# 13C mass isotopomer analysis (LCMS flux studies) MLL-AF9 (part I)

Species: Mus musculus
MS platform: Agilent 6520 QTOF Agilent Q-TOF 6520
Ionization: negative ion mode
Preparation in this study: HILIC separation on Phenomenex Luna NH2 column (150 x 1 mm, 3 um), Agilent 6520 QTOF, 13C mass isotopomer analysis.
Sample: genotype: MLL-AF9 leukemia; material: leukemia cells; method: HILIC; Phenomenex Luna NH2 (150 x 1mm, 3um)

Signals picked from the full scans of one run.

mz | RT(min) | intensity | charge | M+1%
613.138 | 15.25 | 1.0e4 | 1 | 28
235.991 | 15.25 | 8.6e3 | - | -
241.143 | 15.32 | 1.9e4 | 1 | 16
441.131 | 15.35 | 1.6e4 | - | -
227.127 | 15.35 | 9.0e3 | - | -
138.971 | 15.37 | 5.3e3 | - | -
259.921 | 15.40 | 5.1e3 | - | -
606.073 | 15.42 | 1.2e5 | 1 | 22
610.086 | 15.42 | 1.7e4 | 1 | 32
122.905 | 15.45 | 1.7e4 | - | -
171.064 | 15.48 | 2.0e4 | 1 | 9
127.075 | 15.48 | 8.5e3 | - | -
171.005 | 15.52 | 9.4e3 | 1 | 10
567.053 | 15.53 | 6.5e4 | 1 | 30
565.046 | 15.53 | 3.0e4 | 1 | 35
569.060 | 15.53 | 2.4e4 | 1 | 37
173.010 | 15.53 | 4.7e3 | - | -
288.948 | 15.58 | 2.2e4 | 1 | 16
229.009 | 15.58 | 7.2e3 | - | -
198.953 | 15.58 | 6.2e3 | 1 | 17
287.952 | 15.58 | 5.1e3 | - | -
425.079 | 15.60 | 1.4e4 | 1 | 21
289.030 | 15.60 | 6.2e3 | - | -
259.022 | 15.67 | 1.6e4 | - | -
675.316 | 15.67 | 4.9e3 | 2 | 71
261.028 | 15.68 | 3.7e4 | 1 | 11
259.020 | 15.68 | 1.6e4 | - | -
260.025 | 15.68 | 5.5e3 | - | -
322.043 | 15.73 | 2.1e4 | - | -
323.027 | 15.83 | 6.2e4 | 1 | 19
327.037 | 15.83 | 5.7e3 | - | -
326.036 | 15.83 | 4.9e3 | - | -
346.054 | 15.87 | 1.5e5 | 1 | 19
350.067 | 15.87 | 7.2e3 | 1 | 22
424.031 | 15.87 | 6.4e3 | - | -
349.064 | 15.87 | 6.2e3 | - | -
404.012 | 15.87 | 5.8e3 | - | -
232.922 | 15.92 | 4.8e3 | - | -
996.013 | 15.98 | 9.0e3 | - | -
601.321 | 16.02 | 6.9e3 | 1 | 36
247.041 | 16.05 | 9.6e3 | - | -
250.039 | 16.07 | 4.7e3 | - | -
810.736 | 16.08 | 7.5e3 | 3 | 139
260.918 | 16.10 | 5.8e3 | - | -
122.906 | 16.12 | 5.4e3 | - | -
247.039 | 16.17 | 9.4e3 | - | -
276.931 | 16.17 | 5.5e3 | - | -
312.907 | 16.18 | 7.5e3 | - | -
249.034 | 16.22 | 5.0e3 | - | -
611.143 | 16.25 | 2.2e4 | 1 | 31
305.068 | 16.27 | 5.0e3 | 2 | 31
232.923 | 16.32 | 6.3e3 | - | -
174.946 | 16.38 | 1.9e4 | 1 | 8
234.913 | 16.38 | 1.1e4 | - | -
252.923 | 16.38 | 5.7e3 | - | -
194.906 | 16.45 | 6.1e3 | - | -
134.893 | 16.47 | 3.3e4 | - | -
991.686 | 16.47 | 9.4e3 | 1 | 11
991.887 | 16.47 | 7.9e3 | - | -
992.088 | 16.47 | 5.5e3 | - | -
136.890 | 16.48 | 1.2e4 | - | -
991.488 | 16.48 | 1.0e4 | 1 | 17
991.288 | 16.48 | 7.3e3 | 1 | 38
217.001 | 16.50 | 5.4e3 | - | -
261.070 | 16.60 | 9.1e3 | 1 | 13
247.051 | 16.62 | 1.4e4 | - | -
229.046 | 16.62 | 4.9e3 | - | -
996.014 | 16.65 | 8.4e3 | 1 | 26
232.922 | 16.68 | 7.0e3 | - | -
362.050 | 16.72 | 3.1e4 | 1 | 18
289.068 | 16.78 | 8.9e3 | 1 | 20
271.058 | 16.78 | 5.8e3 | - | -
294.993 | 16.93 | 1.0e5 | 1 | 19
411.077 | 16.93 | 7.2e3 | 1 | 28
191.019 | 16.95 | 2.5e5 | 1 | 9
347.039 | 16.95 | 4.1e4 | 1 | 20
293.996 | 16.95 | 2.4e4 | - | -
111.008 | 16.95 | 1.9e4 | - | -
129.019 | 16.95 | 8.4e3 | - | -
173.008 | 16.95 | 6.1e3 | 1 | 9
372.971 | 16.95 | 5.6e3 | - | -
112.012 | 16.95 | 4.8e3 | - | -
204.032 | 17.05 | 2.0e4 | 1 | 20
248.023 | 17.05 | 1.5e4 | - | -
126.054 | 17.05 | 9.0e3 | - | -
82.065 | 17.05 | 4.8e3 | - | -
249.030 | 17.05 | 4.7e3 | - | -
175.027 | 17.15 | 1.4e4 | 1 | 10
157.012 | 17.15 | 7.0e3 | 1 | 12
996.009 | 17.25 | 7.4e3 | - | -
579.027 | 17.28 | 4.8e3 | 1 | 21
742.067 | 17.32 | 6.5e3 | 1 | 28
247.040 | 17.43 | 9.3e3 | - | -
196.975 | 17.47 | 8.9e3 | - | -
208.932 | 17.67 | 5.5e3 | - | -
402.009 | 17.70 | 1.4e4 | - | -
440.129 | 17.78 | 6.3e3 | - | -
402.993 | 17.92 | 2.9e4 | 1 | 19
426.020 | 17.98 | 1.3e5 | 1 | 19
430.033 | 17.98 | 6.8e3 | 1 | 21
429.029 | 17.98 | 6.0e3 | - | -
499.948 | 18.00 | 6.2e3 | 1 | 22
463.976 | 18.00 | 5.1e3 | 1 | 23
276.930 | 18.43 | 5.6e3 | - | -
462.066 | 18.63 | 8.2e3 | 1 | 31
481.976 | 18.67 | 9.0e3 | - | -
249.034 | 18.68 | 4.7e3 | - | -
340.996 | 18.70 | 5.2e3 | 1 | 15
338.989 | 18.70 | 4.8e3 | 1 | 23
442.016 | 18.78 | 9.1e3 | 1 | 19
579.910 | 18.83 | 6.9e3 | 1 | 19
527.968 | 18.83 | 5.8e3 | 1 | 24
505.987 | 18.85 | 9.3e4 | 1 | 18
144.869 | 18.85 | 7.2e3 | - | -
146.865 | 18.85 | 6.8e3 | - | -
543.942 | 18.87 | 1.4e4 | 1 | 21
217.002 | 18.87 | 1.1e4 | - | -
426.021 | 18.87 | 8.1e3 | 1 | 23
482.960 | 18.93 | 1.7e4 | 1 | 22
276.931 | 19.00 | 5.2e3 | - | -
260.920 | 19.07 | 5.6e3 | - | -
744.084 | 19.12 | 4.9e3 | 1 | 36
996.012 | 19.18 | 7.6e3 | 1 | 25
521.983 | 19.72 | 4.5e3 | 1 | 23
996.011 | 19.93 | 7.9e3 | 1 | 22
331.917 | 20.43 | 4.5e3 | - | -
259.920 | 20.55 | 9.9e3 | - | -
332.914 | 20.78 | 8.0e3 | - | -
996.012 | 20.97 | 8.1e3 | - | -
257.923 | 21.18 | 1.3e4 | - | -
217.001 | 21.92 | 5.5e3 | - | -
258.919 | 21.97 | 5.6e4 | - | -
330.917 | 22.00 | 1.6e4 | - | -
257.922 | 22.17 | 1.4e4 | - | -
276.930 | 22.18 | 8.1e3 | - | -
314.904 | 22.20 | 6.7e3 | - | -
146.864 | 22.20 | 5.0e3 | - | -
329.920 | 22.25 | 4.7e3 | - | -
259.919 | 22.47 | 1.2e4 | - | -
440.870 | 22.53 | 5.2e3 | - | -
380.904 | 22.73 | 6.1e3 | - | -
312.906 | 22.97 | 1.3e4 | - | -
260.917 | 22.97 | 8.1e3 | - | -
996.012 | 23.00 | 1.3e4 | 1 | 19
996.012 | 24.28 | 8.7e3 | - | -
996.012 | 24.58 | 8.4e3 | 1 | 24
336.896 | 25.78 | 1.2e4 | - | -
172.956 | 26.26 | 3.0e4 | - | -
208.932 | 26.28 | 9.9e3 | - | -
232.922 | 26.31 | 1.6e4 | - | -
210.930 | 26.31 | 4.7e3 | - | -
136.935 | 26.35 | 5.1e3 | - | -
154.945 | 26.36 | 1.6e4 | - | -
664.317 | 26.36 | 6.7e3 | 1 | 44
293.174 | 26.56 | 5.5e3 | 1 | 21
503.272 | 26.61 | 4.7e3 | - | -
470.253 | 26.66 | 5.2e3 | - | -
235.181 | 26.71 | 2.3e4 | - | -
487.280 | 26.71 | 6.0e3 | - | -
273.152 | 26.71 | 4.6e3 | - | -
271.153 | 26.73 | 1.4e4 | - | -
325.032 | 26.81 | 2.0e4 | 1 | 23
271.100 | 26.83 | 5.4e4 | 1 | 20
289.057 | 26.83 | 9.2e3 | 1 | 24
447.016 | 26.83 | 9.1e3 | 1 | 43
59.014 | 26.85 | 3.2e4 | 1 | 4
211.078 | 26.85 | 2.7e4 | 1 | 16
93.034 | 26.85 | 1.4e4 | - | -
563.116 | 26.85 | 8.8e3 | 1 | 52
297.152 | 26.88 | 9.1e3 | 1 | 20
399.051 | 26.91 | 3.1e4 | 1 | 30
223.027 | 26.93 | 5.1e3 | - | -
311.167 | 26.95 | 2.3e4 | 1 | 20
515.279 | 26.96 | 4.7e3 | - | -
247.040 | 27.00 | 7.6e3 | - | -
255.232 | 27.01 | 2.4e4 | 1 | 17
281.247 | 27.01 | 5.8e3 | 1 | 24
249.159 | 27.01 | 4.8e3 | - | -
325.182 | 27.03 | 1.4e4 | 1 | 27
285.097 | 27.05 | 1.5e5 | 1 | 22
345.116 | 27.05 | 3.9e4 | 1 | 26
321.073 | 27.05 | 3.0e4 | 1 | 26
459.018 | 27.06 | 1.7e4 | 1 | 31
347.107 | 27.06 | 5.9e3 | - | -
473.070 | 27.10 | 1.4e4 | 1 | 34
339.198 | 27.10 | 7.4e3 | 1 | 24
519.109 | 27.20 | 3.0e5 | 1 | 35
283.262 | 27.21 | 7.4e3 | 1 | 23
383.066 | 27.23 | 2.8e4 | 1 | 27
347.089 | 27.23 | 5.4e3 | - | -
387.061 | 27.23 | 4.9e3 | 1 | 27
533.037 | 27.28 | 1.2e4 | 1 | 48
468.167 | 27.30 | 5.1e3 | - | -
547.096 | 27.31 | 7.7e3 | 1 | 41
359.116 | 27.33 | 4.5e4 | 1 | 30
395.092 | 27.33 | 2.1e4 | 1 | 34
223.027 | 27.35 | 6.9e3 | 1 | 21
965.515 | 27.38 | 4.9e3 | - | -
579.075 | 27.41 | 7.3e4 | 1 | 43
543.099 | 27.41 | 2.3e4 | 1 | 50
